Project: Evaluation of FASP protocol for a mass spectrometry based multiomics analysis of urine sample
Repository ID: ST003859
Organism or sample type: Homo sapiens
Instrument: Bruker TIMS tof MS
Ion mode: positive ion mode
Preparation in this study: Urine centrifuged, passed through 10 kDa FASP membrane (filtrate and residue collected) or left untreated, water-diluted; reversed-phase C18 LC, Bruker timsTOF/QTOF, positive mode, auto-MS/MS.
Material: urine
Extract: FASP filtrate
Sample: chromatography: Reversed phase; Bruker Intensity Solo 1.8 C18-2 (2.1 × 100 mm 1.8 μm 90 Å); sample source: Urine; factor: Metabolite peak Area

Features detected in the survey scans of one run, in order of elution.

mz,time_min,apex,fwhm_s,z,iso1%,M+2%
222.876,0.93,2.8e3,6,-,-,-
74.930,0.93,1.8e3,7,-,-,-
284.833,0.93,1.8e3,9,-,-,-
196.866,0.94,7.4e3,12,-,-,-
256.812,0.94,3.8e3,12,-,-,-
240.837,0.94,3.8e3,13,-,-,-
338.796,0.94,2.1e3,10,-,-,-
312.783,0.95,3.6e3,9,-,-,-
314.780,0.95,3.2e3,9,-,-,-
298.806,0.95,2.2e3,11,-,-,-
58.953,0.95,2.0e3,5,-,-,-
356.763,0.95,1.9e3,5,-,-,-
212.839,0.97,4.5e3,14,-,-,-
296.809,0.97,3.0e3,8,-,-,-
198.862,0.97,2.2e3,12,-,-,-
330.752,0.97,1.9e3,13,-,-,-
386.714,0.97,1.8e3,3,-,-,-
504.628,0.97,1.7e3,10,-,-,-
372.738,0.98,2.0e3,6,-,-,-
98.994,0.99,2.4e3,6,-,-,-
238.840,1.00,4.8e3,9,-,-,-
82.944,1.00,3.6e3,13,-,-,-
270.795,1.00,3.1e3,11,-,-,-
224.862,1.00,2.8e3,11,-,-,-
420.654,1.00,2.3e3,9,-,-,-
206.891,1.00,2.1e3,12,-,-,-
388.711,1.00,2.0e3,10,-,-,-
328.756,1.00,1.9e3,12,-,-,-
222.865,1.01,3.7e3,12,-,-,-
404.681,1.01,1.8e3,11,-,-,-
272.791,1.02,3.3e3,10,-,-,-
370.743,1.02,1.8e3,12,-,-,-
288.765,1.03,4.3e3,10,-,-,-
254.814,1.03,4.3e3,6,-,-,-
306.736,1.03,2.5e3,10,-,-,-
200.038,1.03,2.4e3,8,-,-,-
143.039,1.03,2.0e3,6,-,-,-
214.835,1.03,1.9e3,13,-,-,-
83.021,1.03,5.6e3,8,-,-,-
304.738,1.03,3.8e3,9,-,-,-
286.768,1.03,3.7e3,10,-,-,-
302.741,1.03,3.1e3,10,-,-,-
290.762,1.03,3.1e3,8,-,-,-
244.784,1.03,2.0e3,9,-,-,-
179.016,1.04,2.3e3,8,-,-,-
274.788,1.04,1.8e3,8,-,-,-
189.045,1.05,2.3e3,6,-,-,-
56.964,1.05,2.0e3,9,-,-,-
246.781,1.05,1.9e3,10,-,-,-
320.712,1.05,1.8e3,9,-,-,-
205.022,1.05,1.8e3,7,-,-,-
191.030,1.06,5.9e3,6,-,-,-
161.019,1.06,2.3e3,6,-,-,-
221.039,1.07,8.5e3,6,1,8,-
216.012,1.07,4.2e3,12,-,-,-
207.012,1.07,2.6e3,9,-,-,-
381.074,1.08,6.0e3,6,1,18,9
230.027,1.08,4.5e3,8,-,-,-
205.065,1.08,4.1e3,4,-,-,-
194.030,1.08,2.7e3,8,-,-,-
241.026,1.08,2.6e3,9,-,-,-
208.046,1.08,2.5e3,6,-,-,-
170.090,1.09,4.8e3,7,-,-,-
156.015,1.09,3.7e3,4,-,-,-
175.055,1.09,3.2e3,5,-,-,-
249.033,1.09,2.7e3,6,-,-,-
175.142,1.09,2.5e3,7,-,-,-
260.050,1.09,2.5e3,5,-,-,-
176.008,1.09,2.4e3,7,-,-,-
184.034,1.09,2.0e3,5,-,-,-
272.974,1.09,1.7e3,8,-,-,-
203.050,1.10,7.0e3,7,-,-,-
58.064,1.10,6.8e3,7,-,-,-
214.054,1.10,3.1e3,9,-,-,-
316.107,1.10,2.6e3,3,-,-,-
194.993,1.10,2.1e3,10,-,-,-
196.980,1.10,1.8e3,7,-,-,-
257.000,1.11,3.3e3,7,-,-,-
60.080,1.11,2.9e3,4,-,-,-
219.044,1.11,2.7e3,5,-,-,-
59.072,1.11,2.4e3,8,-,-,-
233.060,1.11,1.8e3,6,-,-,-
318.123,1.11,1.8e3,4,-,-,-
188.173,1.12,3.8e3,3,-,-,-
362.161,1.15,9.6e3,6,1,18,-
209.978,1.16,4.4e3,6,-,-,-
399.139,1.16,3.9e3,5,1,27,-
194.004,1.16,3.8e3,7,-,-,-
137.069,1.16,2.8e3,5,-,-,-
211.975,1.16,2.1e3,6,-,-,-
86.070,1.17,3.3e3,6,-,-,-
290.142,1.17,2.5e3,10,1,24,-
262.136,1.17,1.8e3,14,-,-,-
307.061,1.18,7.6e3,6,1,15,46
323.035,1.18,4.2e3,5,1,19,46
347.069,1.18,1.7e3,6,-,-,-
369.058,1.19,6.6e3,6,1,22,-
256.002,1.19,4.3e3,9,-,-,-
385.031,1.19,2.1e3,6,-,-,-
329.935,1.19,1.7e3,7,-,-,-
